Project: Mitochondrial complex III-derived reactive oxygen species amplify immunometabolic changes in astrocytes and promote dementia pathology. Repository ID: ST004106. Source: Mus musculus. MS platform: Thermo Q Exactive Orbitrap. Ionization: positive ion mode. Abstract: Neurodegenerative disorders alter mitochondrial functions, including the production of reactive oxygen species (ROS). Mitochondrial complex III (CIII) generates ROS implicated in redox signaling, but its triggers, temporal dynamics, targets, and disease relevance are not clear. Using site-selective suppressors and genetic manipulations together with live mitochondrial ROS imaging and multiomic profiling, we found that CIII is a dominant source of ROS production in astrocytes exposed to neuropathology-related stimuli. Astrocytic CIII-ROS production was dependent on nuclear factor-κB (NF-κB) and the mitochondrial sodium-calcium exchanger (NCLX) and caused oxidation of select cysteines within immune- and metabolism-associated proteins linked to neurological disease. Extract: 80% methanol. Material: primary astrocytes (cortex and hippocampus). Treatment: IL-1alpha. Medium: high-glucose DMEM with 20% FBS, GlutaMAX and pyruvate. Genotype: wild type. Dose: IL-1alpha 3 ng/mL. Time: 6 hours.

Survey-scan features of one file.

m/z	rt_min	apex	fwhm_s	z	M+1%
427.105	11.12	2.8e6	13	1	16
550.204	11.12	1.2e6	7	1	16
184.084	11.12	1.0e6	15	-	-
184.059	11.12	7.4e5	15	-	-
184.089	11.12	6.3e5	11	-	-
268.102	11.12	4.6e5	18	-	-
184.073	11.16	4.0e8	18	1	5
124.999	11.16	9.8e5	13	-	-
367.119	11.16	5.5e5	9	-	-
184.082	11.20	2.8e6	17	-	-
184.080	11.20	2.1e6	19	-	-
339.107	11.20	1.3e6	9	1	10
185.070	11.20	1.2e6	13	-	-
513.139	11.22	1.5e6	18	1	21
156.042	11.22	1.0e6	13	-	-
428.178	11.22	9.6e5	11	1	20
219.097	11.22	7.5e5	14	1	11
166.051	11.22	4.5e5	72	-	-
247.166	11.22	4.4e5	92	-	-
491.156	11.24	5.8e6	12	1	20
250.047	11.26	1.1e6	15	1	9
308.090	11.28	1.2e8	14	1	11
245.113	11.28	1.9e6	12	1	13
179.048	11.28	1.1e6	14	1	7
84.044	11.28	4.3e5	8	-	-
561.196	11.28	4.2e5	13	1	27
615.174	11.30	2.9e6	12	1	25
276.118	11.30	1.4e6	13	1	11
637.157	11.30	8.5e5	13	-	-
233.059	11.32	5.0e5	14	-	-
613.212	11.34	4.3e5	9	1	22
306.129	11.36	8.4e6	13	1	11
83.060	11.36	3.4e6	75	-	-
104.070	11.36	1.0e6	12	-	-
329.091	11.36	5.2e5	12	1	16
175.071	11.38	6.2e5	13	-	-
102.055	11.40	3.7e6	6	-	-
120.065	11.40	1.6e6	11	-	-
131.053	11.40	1.4e6	6	-	-
249.108	11.42	9.4e6	12	1	10
330.072	11.42	8.3e6	19	1	11
144.065	11.42	1.6e6	5	-	-
346.046	11.42	1.3e6	18	-	-
123.055	11.42	1.3e6	129	-	-
148.053	11.42	1.2e6	6	-	-
328.111	11.42	1.1e6	12	1	18
90.055	11.42	1.0e6	15	-	-
477.113	11.42	5.0e5	12	1	27
148.051	11.42	4.5e5	11	-	-
171.076	11.44	3.1e6	14	1	9
271.089	11.44	5.6e5	11	1	11
282.118	11.44	5.4e5	12	1	14
148.060	11.46	2.1e8	12	1	0
130.050	11.48	2.9e7	12	1	5
149.063	11.48	1.2e7	12	1	2
156.077	11.48	1.1e7	49	1	7
102.055	11.48	4.3e6	7	1	4
84.044	11.48	2.7e6	12	1	5
317.082	11.48	8.3e5	9	1	18
435.127	11.48	4.5e5	9	1	12
144.065	11.50	1.2e7	6	-	-
212.095	11.50	3.9e6	30	1	8
104.070	11.50	1.1e6	13	-	-
231.097	11.50	1.1e6	14	1	14
116.070	11.52	4.0e6	6	-	-
288.074	11.52	2.1e6	14	1	10
98.060	11.52	6.4e5	6	1	8
331.098	11.54	8.0e5	12	1	16
310.056	11.54	5.8e5	13	1	13
185.092	11.58	8.2e5	14	1	10
98.060	11.58	8.0e5	8	1	7
162.076	11.60	1.3e8	13	1	7
144.065	11.60	1.6e7	10	1	6
116.070	11.60	4.5e6	8	1	6
184.058	11.60	1.5e6	11	1	7
345.113	11.60	6.2e5	10	1	24
163.073	11.60	5.0e5	12	-	-
114.091	11.64	1.0e6	364	-	-
162.081	11.64	6.3e5	17	-	-
81.045	11.70	7.7e5	241	-	-
88.039	11.70	7.3e5	13	-	-
134.045	11.72	1.1e7	12	1	4
276.118	11.76	2.0e6	16	1	10
297.034	11.80	5.6e5	12	1	9
275.052	11.82	2.9e6	12	1	8
470.143	11.82	1.2e6	34	1	19
205.082	11.84	8.4e6	12	1	7
199.043	11.86	1.0e6	13	1	4
89.107	11.86	4.5e5	44	-	-
164.055	11.88	8.1e6	13	1	6
104.070	11.88	1.6e6	41	1	5
233.149	11.88	4.6e5	13	1	14
160.075	11.90	5.8e5	38	1	11
263.061	11.90	5.2e5	17	1	15
310.112	11.92	1.2e6	12	1	12
234.077	11.92	6.1e5	21	1	9
203.052	11.92	5.3e5	11	1	9
277.139	11.94	3.5e6	11	1	12
142.026	11.96	1.0e7	12	1	2
283.045	11.96	1.6e6	8	-	-
98.071	11.96	9.4e5	223	-	-
276.155	11.96	7.4e5	12	1	14
164.008	11.96	5.8e5	13	-	-
195.003	11.96	5.4e5	10	-	-
314.039	11.96	4.8e5	8	-	-
219.134	11.96	4.4e5	11	1	9
242.077	11.98	5.1e6	11	1	10
173.021	11.98	3.1e6	11	1	3
268.102	11.98	5.9e5	13	1	12
140.011	11.98	4.4e5	11	-	-
292.113	12.00	1.7e6	12	1	13
235.092	12.02	2.6e6	13	1	9
260.196	12.04	7.9e5	19	1	13
223.074	12.06	1.8e6	16	1	7
353.061	12.06	1.7e6	11	1	7
212.043	12.12	4.9e7	11	1	4
423.078	12.12	5.6e6	9	1	8
132.077	12.12	3.0e6	11	1	5
634.113	12.12	1.0e6	7	1	13
234.025	12.12	9.7e5	13	1	5
114.066	12.12	7.2e5	22	1	5
445.060	12.12	5.8e5	11	1	11
213.040	12.12	4.9e5	11	-	-
290.020	12.15	4.2e5	12	-	-
337.171	12.21	2.3e6	11	1	14
206.077	12.21	1.5e6	95	1	11
615.153	12.21	1.0e6	12	1	22
309.165	12.21	7.5e5	11	1	11
324.058	12.21	6.0e5	18	1	11
819.123	12.21	5.0e5	10	1	29
263.123	12.21	4.2e5	9	1	9
625.114	12.25	9.8e5	10	1	21
608.087	12.27	4.4e6	11	1	20
630.070	12.27	5.3e5	9	1	21
338.076	12.27	4.7e5	12	-	-
249.053	12.29	2.7e6	9	1	9
293.097	12.29	4.4e5	16	-	-
204.086	12.33	3.4e7	10	1	9
186.076	12.33	1.1e7	10	1	9
138.055	12.33	5.0e6	10	1	7
144.065	12.33	2.3e6	11	1	7
168.065	12.33	1.8e6	10	1	8
428.036	12.33	1.8e6	21	1	13
126.055	12.33	1.1e6	34	1	7
335.073	12.33	5.4e5	11	1	15
292.102	12.33	4.5e5	7	1	12
300.983	12.35	7.7e5	24	-	-
243.073	12.35	7.7e5	12	1	6
263.027	12.35	5.0e5	39	1	13
140.010	12.39	3.4e6	17	1	2
414.883	12.39	3.0e6	22	1	13
357.933	12.39	1.7e6	21	1	13
433.886	12.39	1.5e6	29	-	-
447.067	12.39	4.5e5	16	1	15
98.984	12.41	2.2e6	17	-	-
196.961	12.41	1.1e6	16	-	-
400.900	12.41	8.9e5	25	-	-
116.011	12.41	6.2e5	18	-	-
144.982	12.43	1.1e6	49	1	5
192.032	12.45	2.4e7	14	1	7
146.027	12.45	3.9e6	16	1	6
336.893	12.47	1.4e6	29	-	-
191.066	12.47	4.7e5	19	1	9
416.859	12.49	4.3e6	27	-	-
155.010	12.51	4.5e5	27	-	-
243.026	12.63	9.6e5	17	-	-
83.060	12.67	2.4e6	10	-	-
120.065	12.67	1.1e6	83	-	-
291.129	12.75	4.9e6	12	1	11
83.060	12.77	2.4e6	6	-	-
243.074	12.79	6.2e5	22	1	7
438.841	12.81	1.1e6	42	-	-
186.016	13.02	1.3e6	12	1	4
310.112	13.04	1.1e6	14	1	13
203.150	13.08	1.5e6	25	1	8
725.925	13.12	1.1e6	22	1	25
627.948	13.20	2.0e6	17	1	25
508.002	13.23	1.5e7	16	1	13
570.998	13.23	7.8e6	15	1	28
529.971	13.23	6.4e6	13	1	24
165.051	13.23	3.4e6	34	1	12
83.060	13.23	2.7e6	33	-	-
546.998	13.23	9.9e5	15	1	23
525.029	13.23	4.7e5	15	1	13
212.095	13.25	4.6e6	28	1	7
206.077	13.25	2.0e6	272	1	6
136.062	13.27	2.0e6	36	1	6
584.088	13.29	3.5e6	15	1	17
405.009	13.29	2.7e6	16	1	10
422.035	13.29	1.9e6	17	1	10
277.102	13.49	6.6e5	14	1	11
123.055	13.62	1.2e6	46	-	-
261.037	13.64	4.5e5	14	1	8
274.014	13.70	4.9e5	16	1	7
104.070	13.75	1.2e6	212	-	-
307.083	13.75	5.4e5	14	-	-
613.158	13.77	7.1e6	14	1	25
635.141	13.77	7.4e5	15	1	25
189.159	13.79	3.2e6	16	1	9
187.000	13.87	1.0e6	14	1	3
208.982	13.89	4.8e5	14	-	-
83.060	13.94	1.7e6	12	-	-
165.051	13.98	2.5e6	31	-	-
83.060	14.13	1.5e6	7	-	-
355.018	14.17	9.7e5	13	1	8
147.076	14.39	4.4e6	6	1	6
130.050	14.39	1.6e6	8	1	5
132.077	14.39	1.3e6	6	-	-
258.110	14.39	1.2e6	6	-	-
184.073	14.39	1.2e6	18	1	5
148.060	14.39	1.0e6	6	-	-
114.066	14.39	7.8e5	6	-	-
162.076	14.39	7.7e5	6	-	-
502.001	14.43	1.9e6	16	1	11
547.971	14.43	1.0e6	16	1	25
506.944	14.43	4.4e5	16	1	25
83.060	14.45	1.8e6	19	-	-
484.975	14.45	1.2e6	16	1	11
523.971	14.47	5.9e5	19	1	20
483.991	14.64	1.7e6	17	1	11
505.959	14.66	7.2e5	15	-	-
133.097	14.68	2.0e6	28	1	6
132.077	14.73	1.3e6	5	-	-
116.070	14.73	1.2e6	29	-	-
258.110	14.73	1.0e6	5	-	-
215.016	14.79	6.1e5	15	1	7
316.051	14.81	8.1e5	18	1	18
297.056	14.81	4.8e5	18	1	18
147.076	14.83	5.5e6	5	1	6
132.077	14.83	2.2e6	5	-	-
130.050	14.83	2.0e6	5	1	5
258.109	14.83	1.8e6	5	1	8
148.060	14.83	1.4e6	5	1	5
114.066	14.83	1.2e6	5	-	-
162.076	14.83	1.1e6	5	1	7
104.107	14.83	6.3e5	5	-	-
161.128	15.09	1.1e7	23	1	8
144.102	15.09	1.6e6	22	1	8
246.181	15.22	2.4e6	23	1	12
523.997	15.41	1.1e6	17	1	12
563.976	15.41	4.4e5	18	1	24
123.055	15.59	1.1e6	202	-	-
258.109	15.67	8.8e5	5	-	-
162.076	15.67	7.5e5	5	-	-
132.076	15.67	4.2e5	5	-	-
147.106	15.73	5.2e5	20	-	-
129.102	15.75	1.0e6	15	1	8
84.081	15.75	8.6e5	21	1	6
598.067	15.75	7.7e5	16	1	19
147.112	15.77	8.5e7	20	1	7
130.086	15.77	1.8e7	20	1	6
358.200	15.77	6.6e5	16	1	15
148.110	15.80	6.3e5	20	1	7
169.094	15.82	1.1e6	30	-	-
147.107	15.86	4.5e5	5	-	-
81.045	15.99	4.7e5	112	-	-
175.110	16.11	5.1e5	18	-	-
158.092	16.13	6.0e5	10	-	-
175.119	16.28	1.0e8	29	1	7
83.060	16.28	1.9e6	182	-	-
176.116	16.28	1.4e6	30	1	6
197.100	16.28	1.2e6	25	1	6
158.092	16.28	7.6e5	19	1	9
130.097	16.28	4.4e5	29	-	-
175.111	16.32	6.9e5	24	-	-
163.133	16.37	3.9e6	977	-	-
165.051	16.37	3.1e6	181	-	-
167.048	16.39	4.5e5	124	-	-
189.134	16.60	1.3e6	28	-	-
104.070	16.84	1.0e6	82	-	-
322.076	16.86	2.7e6	16	1	12
344.058	16.86	1.5e6	16	1	12
165.051	17.12	2.9e6	32	-	-
186.034	17.21	5.2e5	166	1	8
142.948	17.36	5.3e5	77	-	-
